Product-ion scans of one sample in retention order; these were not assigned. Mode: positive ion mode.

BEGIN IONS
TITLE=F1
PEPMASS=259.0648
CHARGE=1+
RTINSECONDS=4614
114.913 7
116.968 8
118.110 3
127.062 3
178.834 4
217.018 11
259.065 100
END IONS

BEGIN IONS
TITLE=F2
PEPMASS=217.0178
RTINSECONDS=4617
89.059 4
111.080 4
115.011 7
135.132 4
155.144 48
156.138 2
157.124 79
157.980 11
158.900 7
160.853 6
171.110 9
173.074 69
175.169 11
181.149 2
182.086 2
183.198 3
189.027 9
198.029 3
199.092 100
200.036 7
200.929 3
END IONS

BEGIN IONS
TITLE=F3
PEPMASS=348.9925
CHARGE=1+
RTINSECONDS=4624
85.110 5
95.092 14
97.125 4
113.114 5
137.085 5
163.100 7
191.103 7
193.178 6
207.239 7
225.144 5
229.117 7
232.976 6
237.229 13
261.251 16
289.160 25
292.275 7
295.118 9
299.364 5
317.141 8
321.155 7
331.327 100
332.319 33
END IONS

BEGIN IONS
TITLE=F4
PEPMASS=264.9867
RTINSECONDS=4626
95.085 3
97.101 3
109.101 2
135.117 2
221.993 8
222.977 100
223.978 80
224.979 35
247.242 10
247.973 2
264.987 72
END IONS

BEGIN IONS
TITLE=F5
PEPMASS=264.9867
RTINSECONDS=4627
97.124 3
109.096 4
111.074 4
121.089 3
125.113 3
135.068 5
137.094 5
149.123 7
151.188 5
153.179 3
163.205 3
167.151 3
177.173 3
191.223 3
205.219 5
209.126 4
221.218 3
223.207 4
229.167 4
237.176 3
247.227 100
248.186 4
END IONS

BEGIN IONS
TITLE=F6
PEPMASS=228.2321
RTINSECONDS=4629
97.090 3
100.117 3
114.014 7
122.074 2
128.061 37
151.130 3
155.190 3
168.101 18
169.140 5
170.176 17
171.139 3
174.219 4
178.166 3
184.137 4
185.154 3
186.123 12
187.141 4
192.246 6
193.102 8
210.144 58
211.249 26
228.230 100
END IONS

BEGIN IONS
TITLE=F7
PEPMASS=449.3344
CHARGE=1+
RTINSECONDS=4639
85.099 13
99.125 11
100.111 10
141.044 31
142.122 28
289.321 19
290.224 35
291.188 47
308.281 8
309.297 17
361.382 10
375.412 10
389.396 32
390.441 7
391.163 19
393.199 11
405.434 7
407.247 8
413.455 10
431.400 100
432.494 27
440.740 10
END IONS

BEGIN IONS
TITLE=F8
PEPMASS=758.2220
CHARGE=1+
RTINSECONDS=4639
125.001 2
146.982 2
147.066 4
149.045 25
184.073 100
221.085 16
225.043 10
239.095 3
266.996 2
281.051 37
299.062 26
326.966 3
341.018 22
344.975 4
355.070 16
359.029 16
404.242 2
415.037 19
418.650 2
429.086 7
554.123 2
END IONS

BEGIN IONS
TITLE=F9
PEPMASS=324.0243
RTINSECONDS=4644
222.977 17
264.003 41
264.987 100
265.989 7
END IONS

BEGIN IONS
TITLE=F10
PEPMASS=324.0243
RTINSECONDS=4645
85.056 4
97.124 3
170.117 4
180.135 5
222.228 6
235.152 5
262.227 8
263.262 6
264.031 78
265.046 100
266.083 44
267.085 4
278.306 3
279.299 6
280.159 9
282.085 8
288.330 10
289.288 6
296.367 4
305.258 20
306.272 72
307.256 32
END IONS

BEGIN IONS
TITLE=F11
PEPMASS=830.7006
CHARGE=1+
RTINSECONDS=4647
183.988 100
186.081 3
566.509 3
573.852 2
590.559 3
689.760 8
745.561 3
770.640 6
771.494 4
772.555 3
787.654 4
812.767 10
813.703 5
822.515 2
END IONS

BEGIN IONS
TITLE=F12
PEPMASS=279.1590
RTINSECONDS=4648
123.031 7
148.965 22
153.037 6
166.940 32
172.133 6
181.048 6
191.119 8
204.209 16
205.007 100
207.134 9
219.143 12
221.133 11
233.155 7
235.211 7
237.295 12
243.147 15
244.229 6
251.258 8
261.143 77
262.148 27
263.290 9
279.162 65
END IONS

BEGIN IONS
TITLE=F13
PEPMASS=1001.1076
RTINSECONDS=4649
197.197 14
249.251 15
411.149 10
425.153 15
704.035 10
748.945 16
764.858 11
853.790 18
895.449 9
913.043 10
914.783 9
923.591 9
926.924 10
938.895 23
943.600 15
957.575 15
958.620 10
963.795 16
965.739 18
980.914 12
983.224 100
984.131 39
END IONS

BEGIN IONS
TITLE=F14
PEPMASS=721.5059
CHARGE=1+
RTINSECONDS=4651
184.084 35
184.974 16
494.716 14
567.752 22
576.858 21
615.796 12
623.689 10
633.125 21
633.743 13
647.689 14
658.162 13
661.595 34
662.533 20
663.635 25
665.596 12
678.619 15
685.546 14
686.916 27
702.994 18
703.690 100
704.700 43
705.622 24
END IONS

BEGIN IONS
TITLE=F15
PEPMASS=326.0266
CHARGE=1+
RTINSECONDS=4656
123.133 4
127.105 2
177.137 3
183.154 3
207.198 2
212.175 2
244.060 2
250.196 2
251.116 3
252.125 2
264.048 2
266.024 100
266.984 61
268.184 7
283.276 2
284.312 10
285.137 2
290.263 2
298.303 2
307.250 10
308.241 45
309.238 17
END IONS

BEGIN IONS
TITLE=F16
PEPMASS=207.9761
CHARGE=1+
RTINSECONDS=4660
98.096 1
105.045 1
136.900 1
146.941 1
148.113 1
148.122 1
151.123 1
166.087 3
190.122 2
190.158 1
198.096 1
202.118 1
207.976 100
END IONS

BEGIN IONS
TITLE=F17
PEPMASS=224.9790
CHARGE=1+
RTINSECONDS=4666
95.112 4
99.071 2
124.035 5
137.076 3
142.172 3
143.075 3
153.128 4
161.121 6
165.143 7
166.120 8
167.076 4
168.215 11
175.023 2
179.148 18
181.045 4
182.099 6
183.119 24
183.982 9
189.148 12
197.182 6
207.224 100
208.175 11
END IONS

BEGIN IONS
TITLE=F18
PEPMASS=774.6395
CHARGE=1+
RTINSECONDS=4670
183.985 100
356.384 3
369.116 3
385.254 5
390.321 18
414.828 3
595.646 3
604.018 3
633.647 27
634.594 4
651.625 11
676.853 3
689.562 3
700.653 5
714.934 7
717.008 6
731.490 85
732.553 16
733.207 4
746.121 3
756.779 27
757.772 15
END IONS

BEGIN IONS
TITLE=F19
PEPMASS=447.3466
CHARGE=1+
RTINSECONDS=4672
85.052 22
99.029 18
141.045 68
148.897 6
287.741 2
289.037 100
307.126 33
429.328 4
431.116 3
END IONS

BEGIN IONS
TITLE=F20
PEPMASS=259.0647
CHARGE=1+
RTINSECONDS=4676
114.914 6
116.969 3
124.839 2
156.961 4
162.999 2
189.032 2
210.918 2
217.018 13
259.066 100
END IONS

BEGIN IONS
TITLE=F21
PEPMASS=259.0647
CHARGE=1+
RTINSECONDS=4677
123.107 2
124.050 3
147.192 4
156.876 3
173.869 2
177.094 4
180.099 4
185.137 2
189.201 2
197.100 4
199.042 5
200.987 3
214.133 2
215.107 3
216.103 6
217.122 9
231.232 5
238.945 2
240.107 2
241.166 14
242.116 4
259.065 100
END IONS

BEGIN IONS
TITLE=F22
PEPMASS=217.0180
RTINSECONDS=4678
59.079 44
84.911 6
107.073 4
108.106 3
111.089 12
114.053 10
114.908 8
129.066 3
147.155 6
155.059 66
157.073 73
158.015 25
159.166 4
161.073 4
172.137 5
173.068 94
175.144 19
176.014 9
182.058 6
189.123 15
199.064 100
200.030 21
END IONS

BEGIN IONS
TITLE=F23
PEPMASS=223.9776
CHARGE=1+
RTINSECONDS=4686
110.052 14
113.088 7
124.045 11
126.155 8
135.129 6
138.042 7
148.068 25
149.079 8
153.160 5
164.049 70
165.099 11
166.093 14
167.104 20
179.038 8
180.088 15
181.138 21
182.156 27
183.095 27
196.114 14
206.162 100
207.143 31
208.094 14
END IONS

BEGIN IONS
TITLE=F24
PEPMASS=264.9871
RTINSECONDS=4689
95.085 2
221.993 7
222.977 100
223.978 78
224.979 26
247.242 7
247.972 2
264.987 78
END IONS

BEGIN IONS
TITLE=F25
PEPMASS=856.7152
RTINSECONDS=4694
183.979 100
573.006 3
574.096 3
590.493 2
600.672 4
700.162 3
769.628 3
771.713 5
781.644 3
784.898 2
796.631 6
797.716 15
798.984 4
813.644 2
838.770 5
839.883 3
END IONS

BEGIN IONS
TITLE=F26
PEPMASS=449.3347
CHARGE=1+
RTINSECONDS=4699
85.092 14
99.035 8
141.059 40
142.015 24
253.257 7
289.308 13
290.129 36
291.149 57
307.176 15
308.238 17
309.302 22
361.355 7
363.866 8
365.059 7
375.178 11
389.197 36
390.129 15
391.207 21
393.296 7
405.368 7
431.338 100
432.330 16
END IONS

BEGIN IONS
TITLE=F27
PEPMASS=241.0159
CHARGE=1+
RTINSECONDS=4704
150.943 3
180.998 100
181.952 94
183.037 9
199.169 8
205.242 11
223.096 48
224.136 9
END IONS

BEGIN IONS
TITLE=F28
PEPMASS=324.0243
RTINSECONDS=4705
222.977 19
264.003 42
264.987 100
265.989 5
END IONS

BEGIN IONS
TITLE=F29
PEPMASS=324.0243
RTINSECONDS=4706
111.030 5
138.029 7
179.922 18
181.158 3
208.051 4
234.151 6
242.133 4
243.195 6
249.133 5
261.149 3
263.966 100
265.043 95
265.912 18
267.162 7
278.163 6
282.222 13
283.056 4
288.186 9
296.310 3
305.340 12
306.249 69
307.221 23
END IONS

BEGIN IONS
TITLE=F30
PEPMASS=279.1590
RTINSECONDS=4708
95.087 4
109.062 6
127.067 6
137.101 6
149.070 31
166.984 31
172.171 9
204.164 20
205.073 100
207.161 9
219.155 20
220.235 6
221.213 6
233.194 5
234.225 4
236.096 8
237.249 9
243.279 9
244.211 7
261.182 70
262.287 23
263.293 13
END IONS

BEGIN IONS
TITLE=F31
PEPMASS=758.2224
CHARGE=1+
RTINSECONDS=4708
147.066 7
149.045 24
167.055 3
184.073 100
207.032 5
221.085 22
225.043 8
239.094 5
266.997 3
281.051 41
285.009 3
299.062 26
326.967 6
341.018 31
344.872 2
344.978 6
355.070 18
359.029 22
400.990 3
415.036 26
415.723 2
429.089 7
END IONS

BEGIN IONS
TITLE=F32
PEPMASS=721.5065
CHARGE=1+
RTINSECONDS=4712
183.968 38
461.207 17
465.018 20
533.515 16
537.466 20
577.104 15
580.791 12
615.519 11
637.372 24
659.514 16
661.722 39
663.109 19
663.797 13
673.661 13
677.813 11
679.729 15
685.782 22
691.426 17
703.151 41
703.779 100
704.635 52
713.342 10
END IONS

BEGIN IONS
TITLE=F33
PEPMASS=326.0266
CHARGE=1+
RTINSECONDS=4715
139.071 4
151.148 3
189.090 2
210.227 3
241.156 2
251.148 3
256.284 2
262.833 3
264.070 2
265.911 100
266.927 40
268.068 8
269.096 3
280.271 2
282.323 3
284.140 3
291.176 4
307.324 7
308.253 37
309.239 13
END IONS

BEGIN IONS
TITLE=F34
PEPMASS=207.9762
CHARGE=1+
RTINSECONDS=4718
122.048 1
139.821 1
148.113 1
151.124 1
156.907 1
157.137 1
166.086 3
186.138 1
190.159 1
196.763 1
207.976 100
END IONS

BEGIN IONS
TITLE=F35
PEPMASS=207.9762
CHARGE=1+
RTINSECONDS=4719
86.017 11
103.100 34
110.112 9
111.003 13
112.115 12
148.076 3
150.062 56
151.133 12
152.056 14
162.130 9
166.187 45
167.199 38
190.219 100
191.141 78
END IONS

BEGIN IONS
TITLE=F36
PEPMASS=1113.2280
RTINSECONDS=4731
309.288 8
809.718 8
827.947 12
865.705 9
871.798 8
898.961 9
904.796 8
950.378 9
969.043 10
1010.582 9
1028.408 8
1029.747 9
1039.887 12
1040.928 9
1052.843 30
1056.067 12
1069.802 16
1079.732 7
1081.132 7
1089.585 18
1095.132 30
1096.172 100
END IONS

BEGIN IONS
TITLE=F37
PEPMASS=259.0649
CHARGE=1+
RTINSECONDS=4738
123.086 11
135.072 10
147.138 13
149.196 23
159.163 16
160.034 13
175.182 13
185.227 18
189.067 12
197.220 15
199.019 73
200.151 11
202.204 11
203.105 22
212.173 13
213.135 25
217.199 100
218.122 13
223.090 11
231.246 15
241.205 76
242.180 23
END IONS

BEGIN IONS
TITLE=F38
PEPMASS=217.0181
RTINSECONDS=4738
109.103 1
111.044 5
114.091 1
122.039 1
155.070 16
157.098 2
157.935 12
158.947 8
173.081 12
176.102 1
176.106 1
177.008 1
199.097 2
217.018 100
END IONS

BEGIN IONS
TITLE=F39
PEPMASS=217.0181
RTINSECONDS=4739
83.082 4
97.021 3
99.111 3
103.109 6
111.044 6
115.082 5
123.056 13
128.939 12
133.173 4
135.020 4
151.087 3
155.078 66
157.028 92
158.008 19
161.169 7
173.070 71
174.221 4
175.067 19
180.001 3
182.960 3
199.137 100
199.988 14
END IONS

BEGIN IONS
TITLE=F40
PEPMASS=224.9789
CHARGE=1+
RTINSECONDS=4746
97.106 5
111.151 7
116.094 3
124.164 7
140.095 3
149.178 6
151.078 13
164.150 5
165.111 13
166.121 4
167.152 6
168.184 16
179.101 22
181.229 5
182.151 3
183.047 19
184.055 9
189.213 15
197.221 9
207.180 100
208.231 15
209.060 7
END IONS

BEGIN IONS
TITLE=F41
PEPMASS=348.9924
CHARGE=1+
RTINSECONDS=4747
133.061 8
187.044 6
195.149 8
203.037 7
205.243 8
207.172 9
235.212 6
247.176 7
267.088 26
273.232 9
279.323 7
289.117 47
291.121 23
306.995 27
313.356 9
320.190 11
321.279 8
331.285 100
331.974 7
340.138 10
340.765 8
347.079 15
END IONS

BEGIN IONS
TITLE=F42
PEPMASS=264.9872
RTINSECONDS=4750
221.993 6
222.977 100
223.978 72
224.979 27
247.242 7
247.971 2
264.987 81
END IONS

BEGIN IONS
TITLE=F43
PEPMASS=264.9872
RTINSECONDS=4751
81.100 3
95.074 3
97.092 3
110.980 3
123.127 4
135.179 3
149.117 6
151.065 3
163.137 4
165.186 4
167.094 3
169.047 3
177.049 6
181.054 5
191.206 3
195.153 3
205.180 5
219.165 4
229.198 4
246.164 4
247.191 100
248.075 5
END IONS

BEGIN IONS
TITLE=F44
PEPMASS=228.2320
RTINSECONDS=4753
88.057 8
120.938 10
123.133 15
124.086 7
128.083 94
147.107 7
154.150 9
157.163 10
159.105 7
168.122 21
169.098 15
170.158 36
174.065 9
175.199 7
182.182 9
183.047 8
185.131 7
187.058 15
192.229 19
193.187 29
210.144 51
211.221 100
END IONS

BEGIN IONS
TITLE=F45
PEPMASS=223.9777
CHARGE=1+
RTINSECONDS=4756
110.121 44
113.013 8
116.087 28
124.098 31
125.169 9
136.106 11
138.112 7
147.911 31
150.032 15
155.006 8
164.005 100
164.897 15
166.178 8
167.133 13
180.173 31
180.997 6
182.003 40
183.007 22
186.105 8
205.175 13
206.146 90
207.051 45
END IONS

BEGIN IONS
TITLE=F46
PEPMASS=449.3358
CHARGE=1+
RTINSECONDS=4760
141.136 15
143.130 19
150.016 6
151.074 5
179.004 12
277.226 5
289.170 17
290.165 23
291.113 43
307.321 6
308.343 12
309.260 19
319.250 6
361.383 6
389.188 40
391.206 28
405.330 7
413.472 8
421.346 8
431.454 100
432.440 20
433.319 6
END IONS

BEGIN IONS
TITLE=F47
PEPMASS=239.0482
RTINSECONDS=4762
116.968 48
117.971 17
120.973 3
124.113 3
138.001 100
138.985 7
139.112 3
139.969 3
156.011 11
162.001 43
163.968 3
179.027 72
180.012 10
180.995 59
182.154 17
195.035 6
196.040 30
196.171 6
197.041 67
197.130 3
221.201 5
222.185 7
END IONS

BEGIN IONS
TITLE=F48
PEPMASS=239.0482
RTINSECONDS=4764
89.053 2
124.115 4
133.081 9
143.145 3
151.050 3
178.992 100
179.967 3
181.099 7
182.182 8
193.143 8
195.129 5
196.060 15
197.043 40
203.142 5
211.242 2
221.132 39
222.154 11
END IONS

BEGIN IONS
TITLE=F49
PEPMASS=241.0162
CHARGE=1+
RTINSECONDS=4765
139.059 3
149.062 2
177.192 2
180.970 100
181.983 89
183.060 8
199.071 9
199.933 4
213.151 5
214.057 2
223.093 49
224.089 4
END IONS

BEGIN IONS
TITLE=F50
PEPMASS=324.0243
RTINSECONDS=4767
180.013 12
192.195 4
207.056 4
211.229 4
213.156 4
222.090 9
235.179 10
236.104 4
237.155 6
263.974 100
264.974 97
266.083 21
268.193 5
279.284 6
280.136 7
282.155 14
288.328 6
289.218 7
301.038 4
305.343 17
306.199 66
307.254 32
END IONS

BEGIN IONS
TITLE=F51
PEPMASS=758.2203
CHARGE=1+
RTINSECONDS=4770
147.066 8
149.045 27
167.055 3
184.074 100
207.034 3
221.085 22
225.044 12
239.095 7
281.051 38
285.008 5
299.062 30
299.298 3
326.964 9
341.018 29
344.977 7
355.070 18
359.028 23
415.037 23
429.090 6
474.998 3
555.253 3
718.465 2
END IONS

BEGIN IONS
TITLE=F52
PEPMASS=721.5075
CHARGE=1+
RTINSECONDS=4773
184.100 32
392.994 14
420.270 11
532.470 10
574.788 12
580.663 14
598.715 23
601.305 37
634.511 12
636.559 21
639.250 16
661.441 69
662.188 27
663.272 45
679.666 12
685.423 28
702.754 28
703.625 100
704.614 55
705.625 33
712.717 19
713.876 29
END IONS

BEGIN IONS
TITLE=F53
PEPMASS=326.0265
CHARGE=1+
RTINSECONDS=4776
180.045 2
197.978 2
222.004 3
238.252 2
265.132 2
265.960 100
267.031 46
268.084 3
280.248 4
281.145 4
283.146 2
284.143 3
289.325 2
291.218 5
307.381 7
308.310 30
309.119 10
END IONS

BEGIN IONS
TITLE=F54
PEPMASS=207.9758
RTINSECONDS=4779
166.087 2
180.974 1
187.803 1
190.162 1
207.976 100
END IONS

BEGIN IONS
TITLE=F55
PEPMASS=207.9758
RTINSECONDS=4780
110.114 7
116.029 24
121.161 5
124.932 18
148.081 45
150.041 19
152.032 15
163.159 34
166.078 100
166.937 23
179.161 8
180.224 37
181.132 19
189.106 18
190.071 76
191.170 85
191.902 20
END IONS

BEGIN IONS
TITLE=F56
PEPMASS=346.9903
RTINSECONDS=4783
97.081 12
187.052 20
189.055 14
207.216 11
234.852 8
249.218 10
265.030 11
271.291 9
275.263 18
277.172 9
287.178 31
288.270 12
302.220 11
303.191 14
305.191 20
305.980 8
311.251 24
313.302 13
319.337 19
329.341 100
330.312 15
341.326 7
END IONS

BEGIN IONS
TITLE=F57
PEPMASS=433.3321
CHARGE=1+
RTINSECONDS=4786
90.122 3
98.984 100
149.024 38
149.066 3
169.114 3
180.980 4
186.919 3
189.145 4
192.062 3
208.953 9
210.951 17
299.797 4
346.087 3
374.680 3
408.260 3
END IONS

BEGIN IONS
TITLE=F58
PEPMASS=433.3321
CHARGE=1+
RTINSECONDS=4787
85.067 34
127.130 45
141.005 51
148.996 23
210.806 15
269.103 14
275.045 88
289.083 84
293.276 14
307.181 15
319.079 21
320.899 100
322.937 74
351.023 13
373.226 32
374.194 27
375.211 30
376.211 12
391.273 8
397.340 14
415.402 83
416.267 46
END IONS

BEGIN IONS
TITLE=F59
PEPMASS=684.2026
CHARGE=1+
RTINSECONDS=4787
136.181 5
147.067 8
149.045 31
207.034 8
221.084 57
225.043 24
239.096 16
267.000 9
281.051 26
285.009 10
299.060 10
299.238 6
338.792 5
341.018 100
355.070 70
359.029 76
400.984 15
429.089 38
544.205 5
569.402 9
657.510 5
674.210 6
END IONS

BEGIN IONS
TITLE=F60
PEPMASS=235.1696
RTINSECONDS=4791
125.104 2
139.158 4
151.116 2
167.092 3
172.222 3
175.050 12
176.043 5
177.059 6
178.107 4
179.023 17
189.148 6
191.035 3
193.049 100
194.033 4
207.073 4
217.097 55
218.140 15
219.066 3
235.167 25
END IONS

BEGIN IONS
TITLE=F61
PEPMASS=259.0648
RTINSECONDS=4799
128.971 7
145.018 7
145.978 8
147.181 9
156.981 27
159.102 21
163.131 24
164.175 11
175.150 11
176.014 10
177.126 7
181.091 10
199.100 69
201.176 11
204.108 8
212.019 6
213.156 13
216.051 6
217.038 45
227.126 20
241.143 100
242.143 36
END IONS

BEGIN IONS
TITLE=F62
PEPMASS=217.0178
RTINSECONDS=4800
59.079 17
99.010 4
111.077 13
115.104 2
129.083 7
135.078 8
139.100 2
143.106 7
155.156 66
157.037 98
157.901 24
161.189 3
173.039 100
174.151 4
175.065 22
180.951 4
182.025 10
183.079 3
199.136 65
200.250 7
END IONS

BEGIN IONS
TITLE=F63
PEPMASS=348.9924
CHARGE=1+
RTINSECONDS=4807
95.099 8
120.973 10
123.060 8
143.171 12
151.138 10
163.070 14
187.003 6
241.261 6
265.269 6
275.108 7
287.332 6
289.218 7
289.993 7
291.262 16
292.278 6
303.168 6
307.180 9
308.156 7
313.177 7
321.325 12
331.247 100
332.188 22
END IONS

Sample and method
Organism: Homo sapiens
Acquired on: LTQ Orbitrap Velos
Preparation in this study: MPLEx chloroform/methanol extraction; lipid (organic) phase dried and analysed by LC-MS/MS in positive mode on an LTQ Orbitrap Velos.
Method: lipidomics, positive mode
Material: Calu-3 2B4 cells
Time: 18 hours
Treatment: MERS-CoV delta16 mutant infection
Data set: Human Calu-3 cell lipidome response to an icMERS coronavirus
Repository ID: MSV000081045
